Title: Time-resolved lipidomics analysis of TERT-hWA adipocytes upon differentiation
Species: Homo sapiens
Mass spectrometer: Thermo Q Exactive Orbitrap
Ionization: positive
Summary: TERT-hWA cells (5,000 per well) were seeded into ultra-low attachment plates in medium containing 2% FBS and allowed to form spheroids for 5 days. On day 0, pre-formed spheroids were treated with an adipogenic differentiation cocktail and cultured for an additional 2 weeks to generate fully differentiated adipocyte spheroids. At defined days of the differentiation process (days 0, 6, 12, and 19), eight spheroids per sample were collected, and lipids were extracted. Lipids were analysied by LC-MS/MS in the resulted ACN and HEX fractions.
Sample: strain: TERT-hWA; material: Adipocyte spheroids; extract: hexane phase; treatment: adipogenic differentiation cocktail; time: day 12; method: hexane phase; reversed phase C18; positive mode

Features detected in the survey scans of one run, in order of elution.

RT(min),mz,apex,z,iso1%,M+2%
26.23,277.1783,5.1e4,-,-,-
26.23,271.1895,4.4e4,-,-,-
26.28,399.3473,4.6e4,-,-,-
26.28,585.4500,3.9e4,-,-,-
26.32,355.2895,5.3e4,-,-,-
26.32,352.2338,5.0e4,-,-,-
26.32,356.3891,4.5e4,-,-,-
26.32,493.8946,3.7e4,-,-,-
26.36,281.1365,5.2e4,-,-,-
26.36,964.9282,5.0e4,-,-,-
26.36,355.2821,4.6e4,-,-,-
26.41,285.2060,4.7e4,-,-,-
26.45,320.2435,4.6e4,-,-,-
26.50,274.1714,7.0e4,-,-,-
26.50,269.0746,6.8e4,-,-,-
26.50,414.1836,5.7e4,-,-,-
26.50,670.8383,4.9e4,-,-,-
26.50,409.9183,4.8e4,-,-,-
26.50,439.8722,4.5e4,-,-,-
26.50,270.1124,4.3e4,-,-,-
26.50,369.2976,4.1e4,-,-,-
26.54,339.1419,5.1e4,-,-,-
26.54,548.8766,4.7e4,-,-,-
26.58,378.2128,5.8e4,-,-,-
26.58,295.1156,5.8e4,-,-,-
26.58,316.2121,5.3e4,-,-,-
26.58,305.1723,5.1e4,-,-,-
26.58,325.2924,4.9e4,-,-,-
26.58,332.3315,4.2e4,-,-,-
26.58,810.7535,4.2e4,-,-,-
26.58,736.5443,4.1e4,-,-,-
26.63,385.7757,9.0e4,-,-,-
26.63,287.1474,5.3e4,-,-,-
26.63,385.2921,4.9e4,-,-,-
26.63,260.1497,4.6e4,-,-,-
26.71,441.7885,1.0e5,-,-,-
26.71,766.5822,4.5e4,-,-,-
26.76,385.2741,2.6e5,-,-,-
26.76,420.3197,2.0e5,-,-,-
26.76,553.1983,4.6e4,-,-,-
26.76,341.0940,4.2e4,-,-,-
26.80,351.9123,2.0e5,-,-,-
26.80,289.2739,2.0e5,-,-,-
26.80,531.4782,1.1e5,-,-,-
26.80,272.2587,6.9e4,-,-,-
26.80,297.1314,5.6e4,-,-,-
26.80,288.2172,5.3e4,-,-,-
26.80,309.1678,5.0e4,-,-,-
26.80,585.3764,5.0e4,-,-,-
26.80,309.1314,3.9e4,-,-,-
26.85,332.8402,7.1e4,-,-,-
26.85,284.2224,6.0e4,-,-,-
26.85,252.1809,6.0e4,-,-,-
26.85,773.2755,5.7e4,1,78,-
26.85,258.1704,5.2e4,-,-,-
26.85,368.4254,4.2e4,-,-,-
26.89,256.8508,1.4e5,3,45,-
26.89,625.2377,1.3e5,-,-,-
26.89,646.4601,8.3e4,-,-,-
26.89,419.3523,7.0e4,-,-,-
26.89,391.1077,5.4e4,-,-,-
26.89,369.1889,4.8e4,-,-,-
26.89,458.8440,4.4e4,-,-,-
26.93,334.1863,7.1e4,-,-,-
26.93,529.4621,6.0e4,-,-,-
26.93,341.9300,5.6e4,-,-,-
26.93,264.8528,5.4e4,-,-,-
26.93,368.2646,5.4e4,-,-,-
26.93,601.4718,4.9e4,-,-,-
26.93,259.2053,4.6e4,-,-,-
26.93,755.3416,4.3e4,-,-,-
26.97,594.6025,6.8e4,-,-,-
26.97,268.1992,6.7e4,-,-,-
26.97,400.8847,5.9e4,-,-,-
26.97,832.2418,5.8e4,-,-,-
26.97,701.2559,5.4e4,-,-,-
26.97,567.5742,5.3e4,-,-,-
27.02,332.2064,9.4e4,-,-,-
27.02,280.1756,5.0e4,-,-,-
27.06,648.4631,1.7e5,-,-,-
27.06,460.3064,8.6e4,-,-,-
27.06,291.8717,8.2e4,-,-,-
27.06,325.1628,5.8e4,-,-,-
27.11,267.1957,3.1e5,-,-,-
27.11,612.1833,2.1e5,-,-,-
27.11,272.1495,1.3e5,-,-,-
27.11,256.2637,1.3e5,-,-,-
27.11,338.2691,1.2e5,-,-,-
27.11,274.1646,7.5e4,-,-,-
27.11,330.1701,6.6e4,-,-,-
27.11,666.6880,6.5e4,-,-,-
27.11,339.2892,4.2e4,-,-,-
27.15,698.2558,2.2e5,-,-,-
27.15,433.3318,1.6e5,-,-,-
27.15,251.2005,1.5e5,-,-,-
27.15,263.6846,1.3e5,-,-,-
27.15,263.9355,8.1e4,-,-,-
27.15,332.0058,7.3e4,-,-,-
27.15,794.7234,6.6e4,-,-,-
27.15,258.1704,5.8e4,-,-,-
27.15,736.5435,4.5e4,-,-,-
27.15,285.2062,4.5e4,-,-,-
27.19,294.1550,1.5e5,-,-,-
27.19,314.1962,1.4e5,-,-,-
27.19,341.3054,5.8e4,-,-,-
27.24,647.4599,4.0e5,-,-,-
27.24,251.0470,3.4e5,-,-,-
27.24,319.2247,1.5e5,-,-,-
27.24,411.1726,1.3e5,-,-,-
27.24,428.1993,1.2e5,-,-,-
27.24,335.2214,1.1e5,-,-,-
27.24,286.2016,6.4e4,-,-,-
27.24,338.3420,6.3e4,-,-,-
27.24,414.1837,5.4e4,-,-,-
27.24,391.2583,5.3e4,-,-,-
27.28,253.1801,1.5e5,-,-,-
27.28,320.8716,1.3e5,-,-,-
27.28,450.3583,1.0e5,-,-,-
27.28,516.4269,9.3e4,-,-,-
27.28,357.1470,8.5e4,-,-,-
27.28,874.7862,7.2e4,-,-,-
27.28,262.1653,7.2e4,-,-,-
27.28,317.3054,6.6e4,-,-,-
27.28,379.2528,6.1e4,-,-,-
27.28,363.3109,5.9e4,-,-,-
27.28,309.1678,5.7e4,-,-,-
27.28,260.1495,5.3e4,-,-,-
27.32,475.4154,2.4e5,1,33,-
27.32,492.4419,2.1e5,-,-,-
27.32,538.1647,1.2e5,-,-,-
27.32,263.0818,9.3e4,-,-,-
27.32,380.8273,6.4e4,-,-,-
27.32,384.3473,6.1e4,-,-,-
27.32,330.2640,6.1e4,-,-,-
27.32,497.3983,5.6e4,-,-,-
27.32,274.1885,5.6e4,-,-,-
27.32,390.8561,4.8e4,-,-,-
27.32,668.4528,4.7e4,-,-,-
27.32,371.1015,4.5e4,-,-,-
27.32,288.2172,4.4e4,-,-,-
27.32,432.2814,4.4e4,-,-,-
27.37,277.1285,4.2e5,-,-,-
27.37,322.8686,8.9e4,-,-,-
27.37,409.3724,8.8e4,-,-,-
27.37,548.3759,7.6e4,2,74,-
27.37,751.5630,6.7e4,-,-,-
27.37,311.2947,6.1e4,-,-,-
27.37,295.2632,5.9e4,-,-,-
27.37,446.3052,5.7e4,-,-,-
27.37,362.2272,5.4e4,-,-,-
27.37,402.3582,5.3e4,-,-,-
27.37,364.2336,5.3e4,-,-,-
27.37,257.2114,5.3e4,-,-,-
27.37,902.8180,5.2e4,-,-,-
27.41,447.3475,3.1e5,1,31,-
27.41,331.2027,2.8e5,-,-,-
27.41,393.2892,2.2e5,-,-,-
27.41,255.1594,2.2e5,-,-,-
27.41,665.4613,9.9e4,-,-,-
27.41,638.6569,7.2e4,-,-,-
27.41,276.2174,6.5e4,-,-,-
27.41,846.7558,5.7e4,-,-,-
27.41,297.2791,5.6e4,-,-,-
27.41,434.3355,5.4e4,-,-,-
27.41,311.1846,5.4e4,-,-,-
27.41,278.2693,5.2e4,-,-,-
27.45,424.3637,3.2e5,-,-,-
27.45,388.8594,7.9e4,-,-,-
27.45,406.7858,7.7e4,-,-,-
27.50,328.0817,2.1e5,-,-,-
27.50,493.4090,1.7e5,-,-,-
27.50,363.2527,1.6e5,-,-,-
27.50,272.1858,1.6e5,-,-,-
27.50,699.2567,1.5e5,-,-,-
27.50,445.9711,1.3e5,-,-,-
27.50,504.3482,8.7e4,-,-,-
27.50,434.7808,6.6e4,-,-,-
27.50,415.8780,6.5e4,-,-,-
27.50,352.2340,5.9e4,-,-,-
27.50,538.1452,4.9e4,-,-,-
27.50,353.2668,4.5e4,-,-,-
27.54,764.5751,3.1e5,-,-,-
27.54,255.2321,1.6e5,-,-,-
27.54,315.2533,1.4e5,-,-,-
27.54,365.9192,1.1e5,-,-,-
27.54,405.8493,7.2e4,-,-,-
27.54,389.3464,6.7e4,-,-,-
27.54,544.4582,5.5e4,-,-,-
27.54,602.8507,4.6e4,-,-,-
27.59,687.2022,9.7e4,-,-,-
27.59,283.8400,7.8e4,-,-,-
27.59,334.4791,7.6e4,-,-,-
27.59,290.1601,5.2e4,-,-,-
27.59,391.3111,4.3e4,-,-,-
27.63,468.3902,2.9e5,-,-,-
27.63,445.6367,1.6e5,-,-,-
27.63,260.1859,1.5e5,-,-,-
27.63,320.2434,6.5e4,-,-,-
27.63,311.2202,5.9e4,-,-,-
27.63,341.0939,5.7e4,-,-,-
